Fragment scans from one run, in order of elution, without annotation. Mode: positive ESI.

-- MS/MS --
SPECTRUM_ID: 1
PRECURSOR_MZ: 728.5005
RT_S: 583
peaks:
	728.4972 / 100
	389.2527 / 4

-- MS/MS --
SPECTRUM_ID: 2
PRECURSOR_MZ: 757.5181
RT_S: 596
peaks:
	757.5187 / 100
	755.4498 / 3
	389.2537 / 6
	175.1242 / 3
	117.0920 / 3

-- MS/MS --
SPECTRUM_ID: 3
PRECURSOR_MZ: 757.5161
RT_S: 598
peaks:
	757.5166 / 100
	755.4523 / 5
	617.5494 / 4
	389.2510 / 4
	175.1304 / 4

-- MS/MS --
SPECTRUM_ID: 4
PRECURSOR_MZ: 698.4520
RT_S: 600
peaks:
	698.4486 / 100
	676.4624 / 9
	675.4540 / 14
	646.9338 / 5

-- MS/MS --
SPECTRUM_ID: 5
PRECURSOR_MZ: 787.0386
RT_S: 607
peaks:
	787.0408 / 100
	785.5305 / 7
	679.4560 / 2
	505.3335 / 4
	447.2935 / 3
	284.8144 / 4
	184.0731 / 7

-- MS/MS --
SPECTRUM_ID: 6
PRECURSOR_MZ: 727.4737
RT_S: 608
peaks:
	727.4725 / 100
	707.4453 / 4
	704.9771 / 4
	533.3338 / 4

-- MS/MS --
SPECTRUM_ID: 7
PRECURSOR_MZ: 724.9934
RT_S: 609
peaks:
	649.4176 / 78
	533.3272 / 100
	200.1220 / 81

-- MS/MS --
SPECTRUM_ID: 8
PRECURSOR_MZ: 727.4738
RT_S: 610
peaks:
	727.4723 / 100
	704.9719 / 4
	704.4667 / 7

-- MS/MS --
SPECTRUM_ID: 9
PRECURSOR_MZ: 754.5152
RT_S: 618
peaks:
	733.9907 / 93
	733.4882 / 100

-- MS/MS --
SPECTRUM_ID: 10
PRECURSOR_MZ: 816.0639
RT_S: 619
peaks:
	816.0630 / 100
	814.5547 / 8
	621.4258 / 3
	563.3780 / 2
	447.2859 / 2
	389.2501 / 3
	157.1023 / 2

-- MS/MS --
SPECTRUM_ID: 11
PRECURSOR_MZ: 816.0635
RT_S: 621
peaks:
	816.0627 / 100
	814.5524 / 10
	679.4694 / 2
	621.4244 / 3
	563.3857 / 2
	447.2867 / 3
	389.2542 / 2
	273.2005 / 3
	233.1740 / 2
	215.1460 / 2
	186.1284 / 2
	175.1300 / 2
	157.1044 / 2
	117.0927 / 2

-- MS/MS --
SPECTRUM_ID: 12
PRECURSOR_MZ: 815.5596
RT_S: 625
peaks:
	815.5615 / 100
	505.3386 / 9

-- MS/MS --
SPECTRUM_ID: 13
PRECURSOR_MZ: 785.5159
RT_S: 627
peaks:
	785.5145 / 100
	765.5007 / 3
	707.4744 / 2
	649.4185 / 2
	533.3224 / 3
	475.2863 / 2
	316.2032 / 2
	284.8109 / 2
	87.0438 / 2

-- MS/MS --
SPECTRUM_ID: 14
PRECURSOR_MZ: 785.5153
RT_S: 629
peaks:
	785.5138 / 100
	763.0159 / 4
	762.5082 / 2
	707.4502 / 3
	649.4161 / 3
	591.3775 / 3
	533.3302 / 5
	417.2473 / 5
	284.8114 / 4
	87.0477 / 3

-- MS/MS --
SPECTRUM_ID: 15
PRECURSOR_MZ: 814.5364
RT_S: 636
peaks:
	814.5352 / 100
	792.5440 / 3
	791.5304 / 4
	707.4615 / 3
	649.4123 / 3
	591.3660 / 3
	533.3226 / 3
	475.2883 / 5
	229.1393 / 3

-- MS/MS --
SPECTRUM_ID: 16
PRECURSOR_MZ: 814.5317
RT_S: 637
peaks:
	814.5350 / 100
	791.5363 / 5
	765.4985 / 2
	707.4575 / 4
	649.4131 / 3
	591.3725 / 3
	534.3396 / 2
	533.3317 / 2
	475.2887 / 4
	417.2490 / 2
	341.1928 / 3
	197.1179 / 2
	157.1258 / 2
	87.0406 / 3

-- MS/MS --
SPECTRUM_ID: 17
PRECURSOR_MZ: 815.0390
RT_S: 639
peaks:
	815.0391 / 100
	812.0848 / 3
	792.0280 / 5
	791.5397 / 5
	707.4512 / 7
	649.4105 / 7
	533.3288 / 4
	475.2917 / 6
	417.2460 / 3
	229.1414 / 4
	200.1230 / 4
	184.0751 / 3
	87.0463 / 3

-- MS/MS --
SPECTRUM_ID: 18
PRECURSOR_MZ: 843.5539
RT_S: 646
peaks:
	843.5562 / 100
	841.0829 / 2
	765.4789 / 3
	707.4654 / 3
	650.4273 / 2
	649.4131 / 4
	591.3753 / 3
	534.3365 / 2
	533.3287 / 3
	475.2869 / 4
	417.2433 / 2
	261.1730 / 2
	157.1208 / 2
	87.0450 / 3

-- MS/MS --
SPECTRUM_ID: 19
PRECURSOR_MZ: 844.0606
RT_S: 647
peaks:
	844.0578 / 100
	841.0753 / 3
	824.5344 / 2
	823.5436 / 2
	821.0618 / 3
	820.5598 / 3
	765.5024 / 4
	707.4534 / 3
	591.3693 / 3
	533.3322 / 3
	475.2871 / 6
	417.2455 / 2
	200.1212 / 3
	117.0920 / 2

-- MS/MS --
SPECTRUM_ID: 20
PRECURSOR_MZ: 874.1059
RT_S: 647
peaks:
	874.1057 / 100
	872.5932 / 8
	871.6212 / 2
	795.5397 / 4
	679.4683 / 5
	621.4110 / 3
	563.3796 / 4
	447.2973 / 3
	389.2451 / 2
	186.1243 / 2

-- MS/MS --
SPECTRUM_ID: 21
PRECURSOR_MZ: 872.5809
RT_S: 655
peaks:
	872.5761 / 100
	850.0770 / 2
	849.5804 / 2
	824.5438 / 2
	823.5335 / 2
	766.5056 / 3
	707.4487 / 3
	649.4167 / 3
	591.3790 / 2
	534.3315 / 2
	533.3309 / 3
	475.2829 / 3
	417.2451 / 2
	258.1629 / 2
	200.1219 / 3
	190.9000 / 2
	87.0454 / 4

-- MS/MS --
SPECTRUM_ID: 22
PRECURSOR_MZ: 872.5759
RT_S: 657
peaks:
	872.5773 / 100
	870.1177 / 1
	850.5886 / 2
	850.0741 / 2
	823.5371 / 2
	765.4839 / 2
	708.4534 / 2
	707.4535 / 4
	649.4106 / 3
	591.3790 / 5
	534.3300 / 2
	533.3319 / 5
	475.2860 / 2
	417.2499 / 3
	229.1393 / 2
	200.1210 / 3
	190.9044 / 2
	99.0827 / 2
	87.0468 / 1

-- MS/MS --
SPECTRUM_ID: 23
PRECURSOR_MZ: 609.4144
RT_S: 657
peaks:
	609.4119 / 100
	447.3009 / 4
	117.0939 / 4

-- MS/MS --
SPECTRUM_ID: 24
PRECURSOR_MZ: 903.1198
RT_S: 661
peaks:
	903.1249 / 100
	901.6104 / 8
	796.5382 / 2
	795.5375 / 2
	737.5017 / 3
	679.4612 / 2
	621.4195 / 4
	563.3690 / 4
	505.3269 / 2
	447.3012 / 3
	117.0886 / 2
	99.0810 / 2

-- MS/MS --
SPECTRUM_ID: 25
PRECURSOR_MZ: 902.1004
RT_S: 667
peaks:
	902.0978 / 100
	900.1368 / 2
	899.6199 / 3
	881.5956 / 1
	823.5276 / 2
	766.4999 / 2
	765.5007 / 2
	707.4557 / 3
	649.4119 / 3
	591.3788 / 3
	533.3241 / 3
	476.3059 / 1
	475.2833 / 2
	258.1521 / 2
	200.1203 / 2
	157.1216 / 1
	87.0457 / 2

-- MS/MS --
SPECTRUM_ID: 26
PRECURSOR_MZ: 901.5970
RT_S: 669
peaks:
	901.5989 / 100
	899.6238 / 2
	899.1200 / 3
	878.5999 / 2
	823.5307 / 2
	765.4868 / 3
	650.4053 / 2
	649.4156 / 3
	591.3751 / 2
	533.3195 / 3
	475.2879 / 3
	417.2449 / 2
	229.1435 / 2
	203.1287 / 2
	117.0932 / 2
	87.0457 / 3

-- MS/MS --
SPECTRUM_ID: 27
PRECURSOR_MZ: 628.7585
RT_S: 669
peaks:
	628.7591 / 100
	621.4125 / 4
	448.2899 / 4

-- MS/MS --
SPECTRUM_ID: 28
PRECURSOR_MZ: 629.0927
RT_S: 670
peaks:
	629.0952 / 100
	447.2868 / 6
	282.2799 / 3

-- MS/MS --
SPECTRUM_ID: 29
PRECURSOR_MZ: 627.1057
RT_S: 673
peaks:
	625.3750 / 13
	625.0290 / 10
	624.3803 / 24
	624.0352 / 100
	623.3699 / 13
	621.4219 / 20
	563.3806 / 17
	542.0079 / 14
	505.3502 / 13
	467.3116 / 15
	447.2948 / 17
	438.7899 / 9
	429.2898 / 9
	389.2503 / 15
	380.2466 / 20
	342.2238 / 10
	186.1262 / 13

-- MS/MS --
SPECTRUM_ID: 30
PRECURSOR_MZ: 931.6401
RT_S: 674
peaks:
	931.6376 / 100
	795.5300 / 2
	737.5046 / 4
	679.4556 / 3
	621.4342 / 3
	505.3369 / 3
	157.1232 / 2

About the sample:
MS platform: maXis
Method: C18 RP-UHPLC, positive, maXis Impact
Run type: blank
Project: GFOP - Food - Plate7 cheese
Tags: Global FoodOmics Food cheese untargeted
Accession: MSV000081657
